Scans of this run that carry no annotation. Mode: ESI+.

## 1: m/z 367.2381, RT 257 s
++++ >50%	367.2367
+++ 15-50%	365.2227
++ 4-15%	281.0950	349.1719	331.1508	319.1831	131.0644	200.0083	121.0393	208.1146	259.0728	161.0728	149.0736

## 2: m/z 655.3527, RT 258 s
++++ >50%	347.1439
+++ 15-50%	247.0707	229.0588	365.1557	348.1498	211.0486
++ 4-15%	331.1789	351.2075	349.1500	349.1891	233.0516	367.2363	366.1622

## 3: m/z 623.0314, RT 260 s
++++ >50%	623.0312	540.0039
+++ 15-50%	477.9850	558.0147	475.9893	393.9640	455.9824
++ 4-15%	413.9720	415.9654	541.0063	331.9432	289.9318	457.9785	351.9503	478.9861	329.9489

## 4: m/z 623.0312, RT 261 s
++++ >50%	623.0318	540.0033
+++ 15-50%	477.9836	558.0149	475.9898	393.9657
++ 4-15%	455.9852	413.9707	331.9436	415.9684	541.0047	351.9502	289.9322	457.9808	333.9395	269.9243

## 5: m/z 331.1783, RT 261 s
++++ >50%	331.1783
+++ 15-50%	137.0733
++ 4-15%	105.0425	229.0591	247.0698	225.0640	231.0722	125.0693	211.0474	119.0616	271.0705	135.0961	215.0417	261.0843	145.0809	243.0767	273.0796	195.0492	157.0801	79.0253	159.0976	315.1566

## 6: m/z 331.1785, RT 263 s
++++ >50%	331.1779
++ 4-15%	211.0494	231.0739	329.2197	195.0805	329.1615	105.0443	117.0466	167.0185	164.9843	189.0244	128.9640	221.0318	146.9809	73.9410	93.0448	123.0549	221.0706	131.0599	121.0775	305.1269	247.0729

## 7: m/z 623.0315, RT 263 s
++++ >50%	623.0312	540.0040
+++ 15-50%	477.9865	558.0143	475.9892	393.9632
++ 4-15%	455.9825	413.9707	415.9654	541.0067	331.9447	457.9791	351.9521	331.1774	289.9326

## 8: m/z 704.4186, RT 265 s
++++ >50%	398.2346
+++ 15-50%	399.2381
++ 4-15%	173.0764	209.1005	163.0918	191.0879	145.0798	365.2210	303.1844	107.0233

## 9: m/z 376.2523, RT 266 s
++++ >50%	376.2519
+++ 15-50%	302.1756	292.1903	209.1121
++ 4-15%	293.1749	275.1630	218.1104	208.1286
+ <4%	358.2379	303.1789	176.0890	343.2184	274.1778	219.0984	126.0327	210.1138	294.1740	191.1006	219.1204	107.0574	359.2462	95.0576

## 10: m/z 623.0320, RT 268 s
++++ >50%	623.0320	540.0037
+++ 15-50%	477.9849	558.0154	475.9907	393.9631
++ 4-15%	415.9660	413.9709	455.9834	331.9438	541.0058	351.9505	457.9803
+ <4%	289.9309

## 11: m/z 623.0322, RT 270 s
++++ >50%	623.0317	540.0044
+++ 15-50%	477.9848	558.0165	393.9650
++ 4-15%	277.2039	475.9920	455.9839	151.0899	335.2100	415.9654	413.9704	165.1076	541.0065	351.9514	331.9441	147.0944	163.0908	179.1248	289.9318	478.9832	457.9789

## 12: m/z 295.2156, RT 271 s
++++ >50%	151.0902	163.0913
+++ 15-50%	145.0788	121.0769	93.0424	135.0945	119.0615
++ 4-15%	81.0405	91.0276	79.0254	141.1043	105.0437	179.1237	161.1131	133.0788	95.0583	107.0591	99.0531	147.0947	152.0916	71.0549	143.0638

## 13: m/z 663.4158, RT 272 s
++++ >50%	369.1866
+++ 15-50%	351.1754	437.1873	370.1909	259.0727	149.0744	291.1846	241.0598
++ 4-15%	663.4145	109.0392	631.3680	335.2084	438.1886	387.1998	613.3594	352.1769	357.1901	345.1943	223.0483	371.1907	292.1884	163.0932

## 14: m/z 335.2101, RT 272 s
++++ >50%	335.2085
+++ 15-50%	333.1905
++ 4-15%	91.0257	107.0602	333.1602	119.0601	135.0985	147.0937	121.0751	133.0760	117.0474	81.0423	207.0816	165.1107	93.0417	163.0947	317.2023	302.2653	151.0910	95.0575	145.0745	148.1020

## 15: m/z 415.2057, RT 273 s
++++ >50%	119.0610
+++ 15-50%	135.0578
++ 4-15%	107.0595	120.0642	91.0261

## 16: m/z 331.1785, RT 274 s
++++ >50%	331.1779	207.0819
++ 4-15%	208.0866	161.1111	93.0419	133.0764	241.0582	109.0759	91.0269	125.0708
+ <4%	147.0947

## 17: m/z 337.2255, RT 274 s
++++ >50%	337.2244	335.2097
++ 4-15%	207.0843	257.0907
+ <4%	163.0514	129.0485	133.0393	84.9309	221.0911	259.0728	187.0414

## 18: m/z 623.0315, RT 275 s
++++ >50%	623.0311	540.0043
+++ 15-50%	477.9853	558.0146	475.9892	393.9637
++ 4-15%	455.9825	331.1782	413.9708	415.9664	541.0069	331.9439	351.9526	457.9789	289.9309	353.9478	335.2125
+ <4%	287.9369

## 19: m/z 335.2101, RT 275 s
++++ >50%	335.2082
++ 4-15%	91.0266	93.0434
+ <4%	105.0442	131.0604	119.0625	133.0803	95.0237	149.0724	147.0919	333.1987	127.0508	107.0608	121.0397	294.2343	95.0602	221.0640	286.0927

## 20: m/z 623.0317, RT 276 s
++++ >50%	623.0316	540.0040
+++ 15-50%	477.9851	558.0146	393.9642	475.9905
++ 4-15%	455.9838	413.9702	331.9435	415.9670	541.0049	351.9499	289.9325	457.9771
+ <4%	478.9870	287.9351

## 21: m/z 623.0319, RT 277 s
++++ >50%	623.0318	540.0034
+++ 15-50%	477.9852	558.0147	475.9901	393.9636
++ 4-15%	455.9835	415.9663	413.9705	541.0068	331.9447	351.9523	289.9312	457.9775	269.9261	125.9668	290.9176	353.9485

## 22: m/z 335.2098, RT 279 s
++++ >50%	335.2094
+++ 15-50%	333.1949
++ 4-15%	145.0783	229.0651	105.0453	133.0786	167.0620
+ <4%	119.0625	319.1470	291.1666	241.0583	167.0160	171.0949	147.0906	169.0801	81.0394	135.1020	159.1003	313.1372	235.1387	318.2054	133.0413

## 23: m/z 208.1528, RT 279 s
++++ >50%	138.0686
+++ 15-50%	208.1530	121.0402	91.0266	78.9880
++ 4-15%	105.0445	93.0428	117.0456	145.0789	96.0176	77.0087	95.0579	95.0217	109.0271	67.0240	115.0289	105.0189	129.0442	139.0727

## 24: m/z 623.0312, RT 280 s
++++ >50%	623.0316	540.0035	349.1600	331.1489
+++ 15-50%	477.9848	558.0143	333.1941	335.2101	475.9898
++ 4-15%	350.1637	332.1521	315.1818	455.9829	393.9636	313.1375	413.9704	415.9675	541.0067	331.9440	329.1621	351.9516	457.9800

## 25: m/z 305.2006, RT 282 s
++++ >50%	107.0233
+++ 15-50%	149.0745	121.0411
++ 4-15%	91.0267	175.0937	131.0633	133.0781	105.0444	135.0568	95.0582	93.0433	108.0269	117.0458	129.0460	161.0756	305.1988	171.0983	119.0615	147.0587	79.0251	163.0921	81.0413

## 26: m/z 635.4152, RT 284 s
++++ >50%	165.1074	209.1366
+++ 15-50%	375.2444	223.1535	125.0725	357.2341	151.0905	163.0914	173.0760	207.1221	211.1153	209.1002	235.1180	109.0384
++ 4-15%	137.0738	166.1109	191.0888	399.2466	381.2343	193.1036	149.1107	165.0710

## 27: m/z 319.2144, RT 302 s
++++ >50%	319.2136
+++ 15-50%	317.1667
++ 4-15%	118.9958	296.1169	137.0032	179.0117	278.1068	123.0594	121.0777	110.9512

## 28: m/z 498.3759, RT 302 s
++++ >50%	236.1345
+++ 15-50%	498.3753
++ 4-15%	237.1374	480.3663	144.0798

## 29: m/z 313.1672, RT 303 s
++++ >50%	313.1667
++ 4-15%	311.1719	273.1671	93.0425	129.0451	135.0912	221.0647	107.0611	133.0765	291.1815	125.0755	134.0500
+ <4%	121.0745	187.0932

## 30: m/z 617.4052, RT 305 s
++++ >50%	540.0034	165.1071	375.2462	173.0770
+++ 15-50%	357.2338	163.0924	209.1003	151.0908	477.9845	291.1831	349.2251	145.0800	191.0898	558.0157	209.1377	393.9634	125.0719	475.9911	455.9849	121.0769	376.2490	413.9720

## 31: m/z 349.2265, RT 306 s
++++ >50%	349.2257
++ 4-15%	221.0998
+ <4%	133.0772	93.0416	120.0560	233.0592	347.2129	164.0901	189.1087	121.0769	81.0409	273.1708	163.0946	223.1044

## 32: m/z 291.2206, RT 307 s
++++ >50%	273.1726	119.0617	105.0440	91.0266	147.0589	133.0411
+++ 15-50%	93.0422	133.0776	249.1346	147.0945	179.1240	175.0936	134.0493	107.0590	151.0898	95.0589	131.0639	129.0457	162.0834	119.0259	121.0770	117.0461

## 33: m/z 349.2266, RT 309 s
++++ >50%	349.2258
++ 4-15%	333.1616	95.0580	291.2148	199.0049	347.2442	259.0735	167.9984

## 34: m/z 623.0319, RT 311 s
++++ >50%	623.0319	540.0041
+++ 15-50%	477.9860	558.0159	455.9832	475.9910
++ 4-15%	393.9650	415.9663	413.9717	331.9451	541.0063	351.9531	457.9795	289.9312	353.9475	269.9252	478.9833

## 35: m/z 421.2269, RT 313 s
++++ >50%	421.2270	146.9604	321.1341
+++ 15-50%	221.0395	406.2999	203.0263
++ 4-15%	322.1347	147.0932	98.9463	105.0442	128.0858	95.0569	158.9781	104.9769	135.0936	319.1879	93.0437

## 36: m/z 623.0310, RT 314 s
++++ >50%	623.0324	540.0035
+++ 15-50%	477.9849	558.0148
++ 4-15%	393.9648	475.9892	455.9825	413.9693	321.2309	541.0043	415.9667	621.3765	322.2338	331.9435	329.1979	351.9505	289.9319	395.9570
+ <4%	457.9781	315.2227	317.1981

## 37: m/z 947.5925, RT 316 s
++++ >50%	947.5919
+++ 15-50%	763.4779
++ 4-15%	764.4823	579.3633
+ <4%	929.5804	930.5865	765.4824	745.4688	580.3685	945.5782	561.3545	746.4783	931.5905	727.4625

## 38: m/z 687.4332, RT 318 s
++++ >50%	363.3176	187.0417
+++ 15-50%	127.0147	147.0950	345.3056	364.3227	327.2954	145.0274	183.1559
++ 4-15%	251.2217	271.0691	265.2390	328.2989	188.0454	381.3301	346.3111	289.0808	103.0134	95.0587	84.9995	109.0035	253.0563

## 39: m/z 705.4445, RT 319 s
++++ >50%	363.3170
+++ 15-50%	187.0416	364.3207	345.3060	327.2952
++ 4-15%	289.0804	145.0284	147.0953	183.1553	381.3282	127.0155	251.2227	346.3097	271.0693	103.0124

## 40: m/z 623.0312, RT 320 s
++++ >50%	623.0322	540.0043
+++ 15-50%	477.9858	558.0157	621.3763	475.9902	455.9841
++ 4-15%	393.9642	415.9664	541.0067	413.9710	331.9432	351.9546	315.2238	289.9322	457.9785

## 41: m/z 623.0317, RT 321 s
++++ >50%	623.0322	540.0034
+++ 15-50%	477.9856	558.0145	475.9893	393.9637	621.3735
++ 4-15%	455.9819	413.9695	541.0050	415.9684	331.9448	351.9500	457.9778	345.1944	353.9453	289.9327

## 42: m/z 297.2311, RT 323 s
++++ >50%	183.1189
+++ 15-50%	169.1383	95.0576
++ 4-15%	109.0750	184.1229	81.0410	251.2228	121.0765	141.1046	107.0594	79.0249	151.1264	93.0427

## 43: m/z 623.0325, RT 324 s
++++ >50%	621.3754
+++ 15-50%	623.0317	540.0040	477.9860
++ 4-15%	558.0153	331.1785	313.1673	455.9838	475.9891	393.9640	415.9673	331.9448	413.9720

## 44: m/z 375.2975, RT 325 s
++++ >50%	375.2971	250.1573	249.1486	235.1328
+++ 15-50%	251.1632	157.0800	223.1321	209.1144	195.0989	236.1361	211.1291	197.1143	208.1066	234.1256	83.0565	193.0849	221.1175
++ 4-15%	194.0926	183.0979	69.0399	237.1447	210.1215

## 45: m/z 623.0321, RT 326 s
++++ >50%	623.0325	540.0037
+++ 15-50%	477.9845	558.0143	621.3760	455.9825
++ 4-15%	475.9903	393.9632	413.9709	415.9652	541.0073	331.9430	351.9528	529.3458	457.9812
+ <4%	353.9473	289.9315

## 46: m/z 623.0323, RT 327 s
++++ >50%	623.0315	540.0045
+++ 15-50%	477.9847	558.0142	475.9897	393.9647	455.9827
++ 4-15%	621.3754	413.9700	415.9673	331.9467	541.0082	351.9515	269.9242	457.9805	353.9463	290.9169	289.9330
+ <4%	395.9597	559.0168

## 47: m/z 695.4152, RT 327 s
++++ >50%	695.4154
+++ 15-50%	331.1804
++ 4-15%	693.3979	387.2055
+ <4%	692.4575	622.0325	693.4680	332.1827	184.0569	389.2129	559.3218	388.2074	329.1646	513.3511	635.3624	459.2398	259.0742	149.0746	313.1557	657.3558	560.3265	314.1713

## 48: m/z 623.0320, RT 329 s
++++ >50%	623.0325	540.0041
+++ 15-50%	477.9856	621.3770	558.0156	393.9636	455.9820	475.9905
++ 4-15%	415.9662	413.9726	541.0056	331.9435	351.9524	289.9322	373.9561	529.3457	269.9238	457.9787	395.9619
+ <4%	353.9464	329.9491

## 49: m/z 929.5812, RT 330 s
++++ >50%	929.5804	467.3094
+++ 15-50%	468.3173	745.4635	927.5651	746.4684
++ 4-15%	926.5298	483.2994	911.5675	173.0742	273.1743
+ <4%	481.2919	925.5400	484.3075	497.2850	291.1838	399.2476	484.2815	747.4858	207.0833	209.0966	451.3091

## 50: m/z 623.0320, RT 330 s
++++ >50%	623.0323	540.0043
+++ 15-50%	477.9860	558.0160	475.9904	393.9638	455.9827
++ 4-15%	413.9704	415.9655	331.9445	351.9521	541.0060	621.3777	289.9319	457.9791	353.9472

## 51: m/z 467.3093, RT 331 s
++++ >50%	467.3086
+++ 15-50%	233.1371
++ 4-15%	465.2933	333.1649	215.1275	464.3027	187.1254	285.1717	449.2935	109.0759
+ <4%	279.1611	255.0867	177.0771	204.1543	424.3086

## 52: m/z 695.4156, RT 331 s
++++ >50%	695.4142
+++ 15-50%	693.4018
++ 4-15%	693.4765	331.1785	559.3235	387.2095
+ <4%	332.1812	388.2070	560.3315	147.0945	692.3979	474.3776	637.3733	543.3244	209.1032	635.3548	321.1706	561.3416	622.0320	293.1636	347.1675	573.3384

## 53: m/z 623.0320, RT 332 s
++++ >50%	623.0323	540.0041
+++ 15-50%	477.9859	558.0154	475.9909	455.9830	393.9638
++ 4-15%	413.9710	541.0056	415.9646	331.9426	457.9795	351.9514	621.3785	289.9290
+ <4%	478.9819

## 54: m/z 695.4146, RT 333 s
++++ >50%	695.4142
++ 4-15%	559.3216	693.3937	331.1792
+ <4%	387.2071	693.4907	573.3348	692.3734	560.3269	348.1805	622.0262	692.4398	347.1732	383.2786	601.5020	273.1784	403.2090	637.3795	638.3923	229.1255	137.0273	175.1316

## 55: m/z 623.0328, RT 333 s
++++ >50%	623.0309	540.0034
+++ 15-50%	477.9848	558.0163	393.9643	475.9880
++ 4-15%	455.9841	413.9723	415.9646	331.9449	351.9518	541.0089	289.9333	457.9799	353.9465
+ <4%	291.9281

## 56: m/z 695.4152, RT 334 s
++++ >50%	695.4138
+++ 15-50%	693.4001
++ 4-15%	559.3159
+ <4%	347.1793	693.4763	622.0260	422.2685	273.1694	383.2433	692.3784	573.3378	637.3800	377.1677	403.2066	173.0789	574.3409	241.1842	678.3954	313.1588	331.1801	421.2260	404.2046

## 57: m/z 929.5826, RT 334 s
++++ >50%	929.5813
+++ 15-50%	745.4620
++ 4-15%	927.5608	746.4756	911.5678	926.5240	912.5612
+ <4%	277.2035	483.3019	728.4615	331.1823	315.1851	925.5370	639.3953	109.0402	909.5421	209.1049	290.1718

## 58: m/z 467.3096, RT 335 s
++++ >50%	467.3075
+++ 15-50%	233.1374	285.1734	465.2933
++ 4-15%	433.3107	119.0593	149.1099	171.0973	145.0842	151.0895	105.0448	177.0731	385.2403	177.1119	451.3079

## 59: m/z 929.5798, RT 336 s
++++ >50%	929.5790
+++ 15-50%	745.4689	926.5408
++ 4-15%	927.5595	467.3199	911.5783	746.4816	925.5579	912.5746	93.0427	639.3992	481.3150
+ <4%	209.0995	467.2698	926.4666

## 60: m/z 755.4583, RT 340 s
++++ >50%	755.4581
++ 4-15%	693.4554	449.3522	329.0754
+ <4%	611.4106	694.4640	695.4450	593.4067	450.3597	613.3589	347.0864	431.3408	594.3997	330.0827	184.0531	145.0774	653.4315	753.4124	311.0607	125.0699

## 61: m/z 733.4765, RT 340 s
++++ >50%	391.3513
+++ 15-50%	187.0425	392.3546	373.3390
++ 4-15%	289.0809	355.3274	147.0943	211.1903	127.0144	374.3419	409.3654	279.2588	145.0268	271.0702

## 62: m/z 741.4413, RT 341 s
++++ >50%	741.4423
+++ 15-50%	277.2042	627.4654	179.1232	505.3500	545.3829
++ 4-15%	645.4731	628.4604	679.4411	622.0279	293.2025	435.3396	163.0919	609.4538	351.2490	738.5146	135.0953	352.2487	149.1114	600.5088	278.2030	546.3805

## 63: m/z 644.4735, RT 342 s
++++ >50%	644.4745
+++ 15-50%	474.3742	236.1341
++ 4-15%	641.3846	406.2354	484.3687	456.3685	163.0909	333.1844	475.3782	407.2439	331.1823	388.2290	111.0550	227.1118	127.0146	121.0788	545.3774	515.2335
+ <4%	641.4905	145.0278	228.1162

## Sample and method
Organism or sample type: Clavulina cinerea
Acquired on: impact HD
Setting: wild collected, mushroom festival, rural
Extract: methanol
Material: mushroom fruiting body tissue
Dataset: Mount Pisgah Mushrooms 2019 Samples
Keywords: Mushrooms, Mount Pisgah
